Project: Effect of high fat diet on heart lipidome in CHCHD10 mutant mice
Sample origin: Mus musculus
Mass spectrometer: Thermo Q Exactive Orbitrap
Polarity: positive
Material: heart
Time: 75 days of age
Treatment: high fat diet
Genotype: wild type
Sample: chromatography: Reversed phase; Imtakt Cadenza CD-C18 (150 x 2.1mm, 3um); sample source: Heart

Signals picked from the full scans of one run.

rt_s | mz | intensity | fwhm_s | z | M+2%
477 | 367.1945 | 4.3e5 | 10 | 1 | -
477 | 611.2658 | 3.9e5 | 12 | 1 | -
477 | 442.2164 | 3.7e5 | 8 | - | -
477 | 385.1670 | 3.4e5 | 8 | 1 | 48
478 | 435.1818 | 4.6e5 | 11 | 1 | -
482 | 530.3581 | 1.0e6 | 11 | 1 | 4
482 | 654.3323 | 4.3e5 | 11 | 1 | -
484 | 652.4997 | 4.5e6 | 10 | 1 | 9
485 | 651.3807 | 3.3e6 | 11 | 1 | 8
485 | 673.3626 | 1.0e6 | 12 | 1 | 6
485 | 582.4579 | 4.0e5 | 9 | 1 | -
486 | 625.3653 | 3.5e5 | 15 | 1 | 9
489 | 609.3915 | 5.9e5 | 9 | 1 | 8
489 | 480.3821 | 3.5e5 | 10 | 1 | -
494 | 537.3338 | 1.5e6 | 9 | 1 | 4
494 | 515.3522 | 6.8e5 | 10 | 1 | -
494 | 385.2884 | 4.9e5 | 11 | 1 | -
494 | 684.5263 | 3.5e5 | 9 | 1 | -
495 | 608.4738 | 3.8e6 | 9 | 1 | 7
496 | 538.4300 | 3.5e5 | 9 | 1 | -
499 | 282.2791 | 1.2e6 | 10 | 1 | -
499 | 431.3842 | 1.2e6 | 8 | 1 | -
500 | 510.3922 | 3.3e6 | 10 | 1 | 5
500 | 678.4706 | 6.4e5 | 15 | 1 | 10
501 | 563.3489 | 5.2e6 | 8 | 1 | 5
501 | 541.3670 | 3.0e6 | 10 | 1 | 4
501 | 930.4257 | 2.5e6 | 11 | 1 | 20
501 | 408.3084 | 2.4e6 | 7 | 1 | 3
501 | 411.3038 | 1.9e6 | 8 | 1 | 3
501 | 560.3688 | 1.9e6 | 8 | 1 | 6
501 | 677.3958 | 1.1e6 | 11 | 1 | 10
501 | 424.2822 | 1.1e6 | 7 | 1 | -
501 | 923.3233 | 1.0e6 | 11 | 1 | 22
501 | 532.3738 | 9.0e5 | 7 | 1 | -
501 | 579.3228 | 8.2e5 | 8 | 1 | 10
501 | 444.3313 | 7.4e5 | 7 | 1 | -
501 | 523.3572 | 5.7e5 | 11 | - | -
501 | 430.3640 | 5.5e5 | 7 | 1 | -
501 | 349.2112 | 4.6e5 | 10 | 1 | -
501 | 958.4568 | 3.4e5 | 10 | 1 | 26
